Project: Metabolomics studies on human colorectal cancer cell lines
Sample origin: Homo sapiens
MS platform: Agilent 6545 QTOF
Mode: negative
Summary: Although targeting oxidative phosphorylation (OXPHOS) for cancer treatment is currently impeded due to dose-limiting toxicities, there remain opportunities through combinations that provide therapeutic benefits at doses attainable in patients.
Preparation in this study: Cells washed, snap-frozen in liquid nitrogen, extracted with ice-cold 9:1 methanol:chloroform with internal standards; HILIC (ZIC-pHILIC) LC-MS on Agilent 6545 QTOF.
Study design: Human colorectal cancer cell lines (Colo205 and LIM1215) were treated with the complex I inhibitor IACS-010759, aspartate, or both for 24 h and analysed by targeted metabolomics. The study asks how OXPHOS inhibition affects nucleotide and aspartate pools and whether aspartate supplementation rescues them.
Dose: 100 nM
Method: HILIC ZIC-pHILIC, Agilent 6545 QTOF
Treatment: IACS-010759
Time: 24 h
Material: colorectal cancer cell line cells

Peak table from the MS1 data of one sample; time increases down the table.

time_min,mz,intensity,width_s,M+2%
4.98,173.045,3.0e3,30,-
4.98,196.045,2.9e3,19,-
5.00,245.918,2.3e3,99,-
5.01,842.554,3.2e3,26,-
5.04,297.190,7.9e3,16,-
5.04,325.205,2.7e3,19,-
5.06,444.996,3.7e3,7,-
5.06,828.990,3.0e3,720,-
5.07,237.143,6.9e3,37,-
5.08,435.105,2.8e3,33,-
5.09,190.071,2.7e3,23,-
5.14,603.985,2.6e3,4,-
5.15,394.998,3.6e3,18,-
5.16,339.222,2.1e3,16,-
5.18,560.900,7.4e3,34,-
5.19,188.052,2.2e3,69,-
5.19,214.163,2.1e3,7,-
5.22,120.053,6.6e3,24,-
5.24,444.996,3.4e3,27,-
5.26,236.094,4.9e3,11,-
5.26,154.037,2.6e3,78,-
5.27,418.098,4.1e3,25,-
5.27,236.111,3.0e3,7,-
5.27,416.112,2.8e3,7,-
5.29,138.941,2.2e3,18,-
5.31,250.976,2.5e3,8,-
5.34,200.129,2.6e3,11,-
5.35,849.640,2.3e3,5,-
5.37,196.028,8.4e3,11,-
5.37,188.035,4.2e3,64,-
5.37,847.644,2.2e3,4,-
5.41,196.045,4.1e3,9,-
5.42,297.191,3.0e3,4,-
5.44,257.083,2.4e3,55,-
5.48,76.981,2.7e3,104,-
5.49,188.939,2.2e3,47,-
5.50,188.093,3.6e3,14,-
5.51,120.053,6.1e3,18,-
5.52,190.053,7.8e3,28,-
5.52,250.975,2.7e3,5,-
5.53,190.071,3.8e3,30,-
5.53,122.967,3.5e3,57,-
5.53,166.070,2.1e3,71,-
5.55,95.981,2.8e3,41,-
5.55,594.988,2.1e3,6,-
5.59,172.958,3.4e3,38,-
5.60,311.188,3.1e3,34,-
5.61,268.010,2.2e3,18,-
5.62,208.025,2.1e3,36,-
5.62,98.956,2.1e3,5,-
5.66,544.992,3.3e3,18,-
5.68,352.097,3.7e3,22,-
5.69,189.032,2.9e3,93,-
5.75,250.976,2.6e3,7,-
5.79,560.900,4.8e3,7,-
5.79,416.112,3.6e3,27,-
5.80,172.990,4.2e3,53,-
5.81,252.034,9.0e3,53,-
5.81,173.007,2.4e3,41,-
5.81,220.936,2.4e3,24,-
5.82,326.030,2.9e3,38,-
5.82,849.642,2.4e3,7,-
5.84,120.053,5.6e3,11,-
5.85,354.074,2.3e3,58,-
5.86,253.018,2.8e3,28,-
5.86,603.986,2.4e3,4,-
5.89,164.035,2.9e3,55,-
5.93,435.105,8.2e3,11,-
5.93,766.568,3.5e3,7,-
5.95,108.998,2.8e3,26,-
5.96,235.007,2.9e3,131,-
5.96,562.899,2.4e3,5,-
5.97,416.111,3.8e3,5,-
5.99,326.035,2.5e3,5,-
6.00,352.097,5.2e3,15,-
6.00,235.025,2.1e3,18,-
6.03,444.995,3.4e3,4,-
6.03,430.973,2.2e3,66,-
6.04,245.004,3.2e3,54,-
6.04,471.966,2.9e3,28,-
6.04,644.988,2.3e3,5,-
6.06,544.992,3.0e3,10,-
6.06,876.627,2.3e3,20,-
6.07,120.053,5.3e3,7,-
6.11,233.039,2.7e3,105,-
6.13,352.098,5.5e3,5,-
6.14,434.122,2.2e3,6,-
6.15,250.977,3.3e3,36,-
6.17,342.025,2.2e3,16,-
6.19,253.018,2.3e3,18,-
6.20,251.032,2.7e3,9,-
6.20,847.642,2.4e3,23,-
6.25,887.561,2.1e3,55,-
6.26,326.030,2.7e3,34,-
6.26,874.614,2.6e3,19,-
6.28,435.105,9.4e3,16,-
6.29,560.900,4.1e3,5,-
6.29,874.659,2.2e3,19,-
6.30,444.995,3.7e3,8,-
6.30,391.093,2.4e3,26,-
